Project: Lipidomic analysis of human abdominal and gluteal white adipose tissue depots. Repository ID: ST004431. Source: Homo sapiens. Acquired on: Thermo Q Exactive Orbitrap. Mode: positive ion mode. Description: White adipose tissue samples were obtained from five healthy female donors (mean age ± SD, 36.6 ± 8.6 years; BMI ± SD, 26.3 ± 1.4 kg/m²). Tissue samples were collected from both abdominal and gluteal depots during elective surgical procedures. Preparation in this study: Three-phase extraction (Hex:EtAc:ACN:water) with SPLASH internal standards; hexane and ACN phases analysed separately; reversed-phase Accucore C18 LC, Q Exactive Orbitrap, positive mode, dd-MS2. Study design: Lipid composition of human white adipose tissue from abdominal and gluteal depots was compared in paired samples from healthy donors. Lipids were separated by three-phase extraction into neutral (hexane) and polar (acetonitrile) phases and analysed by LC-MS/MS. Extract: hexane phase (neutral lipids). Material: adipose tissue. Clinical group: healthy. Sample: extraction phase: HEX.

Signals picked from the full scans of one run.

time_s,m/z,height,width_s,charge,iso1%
275,356.9104,1.7e5,549,-,-
275,385.2356,1.1e5,69,-,-
275,532.3857,6.9e4,16,-,-
275,780.6721,5.8e4,45,-,-
278,408.3097,2.0e5,53,-,-
278,431.3849,1.6e5,50,-,-
278,414.1839,1.1e5,514,-,-
278,578.0808,9.6e4,80,-,-
278,835.5872,9.5e4,27,2,72
278,519.7131,6.8e4,40,-,-
278,452.3384,6.6e4,13,-,-
278,431.8593,6.6e4,56,-,-
278,395.7905,6.2e4,19,-,-
281,519.0442,2.1e5,80,-,-
281,311.9299,6.5e4,21,-,-
283,513.3888,3.4e5,104,2,54
283,491.3757,3.2e5,104,2,54
283,303.2902,3.1e5,13,-,-
283,548.7297,1.5e5,91,-,-
283,320.3167,1.4e5,11,-,-
283,325.2721,1.4e5,11,-,-
283,789.6150,6.3e4,24,-,-
286,744.5849,1.6e5,85,-,-
289,770.0504,3.0e5,74,-,-
289,388.2552,1.3e5,806,-,-
289,504.7031,1.2e5,80,-,-
289,920.6897,9.5e4,64,-,-
289,391.8302,7.6e4,157,-,-
291,748.5392,2.4e5,56,-,-
291,876.6643,1.2e5,88,-,-
291,356.2794,1.2e5,27,-,-
291,964.7168,7.7e4,24,-,-
291,510.3917,7.3e4,37,-,-
291,536.3903,6.9e4,13,-,-
291,544.4236,6.6e4,37,-,-
294,726.5258,2.8e5,91,-,-
294,363.2526,1.9e5,16,-,-
294,577.7457,1.1e5,74,-,-
294,865.7702,7.3e4,109,-,-
294,371.3276,7.0e4,179,-,-
297,362.2987,8.3e5,13,2,47
297,660.4868,5.1e5,75,-,-
297,723.5899,4.4e5,16,-,-
297,519.3753,4.3e5,19,-,-
297,468.3584,3.4e5,13,-,-
297,469.3628,3.0e5,27,-,-
297,563.0704,1.7e5,66,3,81
297,813.5751,1.6e5,82,2,88
297,477.0978,9.3e4,461,-,-
297,549.0640,9.0e4,53,-,-
297,411.1729,6.5e4,16,-,-
299,704.5128,3.8e5,77,-,-
299,340.2850,3.5e5,13,-,-
299,533.7197,1.9e5,80,3,104
299,832.6374,1.5e5,91,-,-
299,835.5877,9.3e4,13,-,-
299,342.3739,6.1e4,27,-,-
302,681.4962,1.5e6,75,1,27
302,458.4215,4.0e5,16,-,-
302,791.5619,2.4e5,77,2,83
302,616.9618,1.8e5,64,-,-
302,375.8448,7.1e4,29,-,-
302,336.1295,6.8e4,27,-,-
302,268.1995,6.0e4,19,-,-
305,769.5486,3.5e5,82,1,46
305,660.9879,1.9e5,64,-,-
305,395.3896,1.8e5,16,-,-
305,788.6112,1.4e5,104,-,-
305,612.5053,1.4e5,69,-,-
305,372.1369,1.2e5,448,-,-
305,373.9006,1.0e5,400,-,-
305,730.5245,6.5e4,21,-,-
305,520.3344,6.1e4,29,-,-
307,638.4734,5.3e5,77,-,-
307,747.5358,5.1e5,85,2,86
307,700.5586,1.1e5,80,-,-
307,412.4161,9.8e4,13,-,-
307,255.1960,7.3e4,37,-,-
307,422.3853,7.3e4,32,-,-
307,627.5405,7.0e4,27,-,-
307,780.6721,6.5e4,21,-,-
310,725.5224,8.3e5,83,2,87
310,340.3946,4.9e5,112,1,23
310,317.3056,1.9e5,21,-,-
310,727.0270,1.1e5,77,-,-
310,534.3875,1.0e5,64,-,-
310,1125.8302,9.4e4,51,-,-
310,519.7132,8.4e4,13,-,-
310,862.7525,7.0e4,11,-,-
310,460.2941,6.4e4,24,-,-
313,703.5095,1.2e6,69,2,69
313,628.1964,9.0e5,16,1,50
313,705.0142,1.3e5,67,-,-
313,476.3081,9.7e4,88,-,-
313,493.1234,8.2e4,21,-,-
313,642.5342,7.4e4,59,-,-
313,640.5882,7.2e4,32,-,-
315,444.4422,6.1e5,29,1,34
315,504.3899,1.1e5,269,-,-
315,456.1418,8.0e4,163,-,-
315,652.5530,7.1e4,16,-,-
318,681.9978,1.0e6,80,1,16
318,417.3022,2.4e5,552,-,-
318,1037.7779,1.5e5,67,-,-
318,656.5308,1.3e5,56,-,-
320,310.3111,3.4e5,13,-,-
320,512.4687,1.6e5,11,-,-
320,565.4059,1.6e5,13,-,-
320,328.0823,7.2e4,19,-,-
320,572.4895,7.0e4,24,-,-
323,527.9061,1.1e6,64,1,12
323,483.8798,5.2e5,62,-,-
323,463.3196,4.1e5,11,-,-
323,966.6315,3.2e5,14,-,-
323,328.3216,1.9e5,67,-,-
323,518.4068,1.5e5,290,-,-
323,307.8575,1.1e5,451,-,-
323,506.8959,8.3e4,21,-,-
326,616.4605,5.9e5,72,-,-
326,1036.7743,2.6e5,67,-,-
326,638.9747,1.9e5,67,-,-
326,754.6555,8.1e4,40,-,-
329,955.5928,1.5e6,8,1,65
329,505.3912,1.5e6,64,1,19
329,462.3684,1.2e5,29,-,-
329,1168.8533,1.0e5,56,-,-
331,422.3274,9.7e5,30,1,36
331,803.5452,7.7e5,13,1,59
331,454.2939,5.2e5,46,1,33
331,450.3590,3.3e5,54,-,-
331,261.1492,1.9e5,22,-,-
331,391.2641,1.7e5,19,-,-
331,473.3252,1.4e5,40,-,-
331,480.3697,1.2e5,35,-,-
331,568.4794,1.1e5,101,-,-
331,688.5004,1.0e5,24,-,-
331,862.6760,7.1e4,46,-,-
334,279.1598,1.5e6,43,1,19
334,483.3782,9.8e5,62,-,-
334,540.4275,5.5e5,11,-,-
334,948.7214,3.5e5,62,-,-
334,840.6571,1.8e5,19,1,53
334,572.9352,1.6e5,64,-,-
334,480.4274,1.6e5,67,-,-
334,481.2562,1.5e5,16,-,-
334,413.2901,1.2e5,19,-,-
337,476.3302,1.3e6,62,-,-
337,459.3034,8.4e5,62,-,-
337,288.9227,5.5e5,806,-,-
337,458.4215,4.1e5,11,-,-
337,1080.8011,2.0e5,64,1,68
337,845.6139,1.7e5,19,1,63
337,659.2889,1.5e5,48,-,-
337,1124.8273,1.3e5,70,-,-
337,257.1001,1.0e5,109,-,-
337,507.3681,9.3e4,40,-,-
337,680.4819,8.9e4,32,-,-
337,696.5793,7.8e4,283,-,-
337,426.8426,7.5e4,30,-,-
337,269.1755,6.9e4,38,-,-
339,554.4796,8.1e5,14,1,38
339,461.3646,5.7e5,62,2,50
339,816.6425,5.2e5,59,-,-
339,904.6952,4.5e5,56,1,49
339,524.4536,1.1e5,93,-,-
339,341.2695,7.9e4,93,-,-
339,730.5248,7.6e4,27,-,-
339,342.3740,6.3e4,27,-,-
342,402.3585,1.4e6,11,-,-
342,783.5763,9.5e5,14,-,-
342,505.8929,8.5e5,67,-,-
342,860.6688,5.8e5,59,1,47
342,992.7479,3.1e5,64,1,60
342,430.3902,2.8e5,14,-,-
342,474.3802,2.5e5,91,-,-
342,436.4004,1.7e5,62,-,-
342,427.2832,1.1e5,30,-,-
342,469.3941,9.1e4,112,-,-
342,906.8470,8.9e4,219,-,-
342,268.1995,8.0e4,43,-,-
342,308.2804,6.7e4,16,-,-
345,451.3194,4.8e5,11,-,-
345,473.3016,2.8e5,11,-,-
345,773.6197,2.8e5,51,-,-
345,949.7247,2.1e5,59,-,-
345,453.3261,1.2e5,210,-,-
345,417.8040,1.2e5,232,-,-
345,493.1232,9.6e4,19,-,-
345,478.3375,9.2e4,48,-,-
345,441.8885,9.1e4,461,-,-
345,414.8688,9.0e4,326,-,-
345,372.1671,7.9e4,30,-,-
345,862.7523,7.5e4,24,-,-
345,544.4237,7.3e4,91,-,-
348,478.1794,2.5e5,59,1,37
348,817.6462,2.5e5,59,-,-
348,371.1020,1.2e5,75,-,-
348,405.3011,1.2e5,46,-,-
348,611.5465,7.6e4,112,-,-
350,824.6628,2.6e5,27,1,57
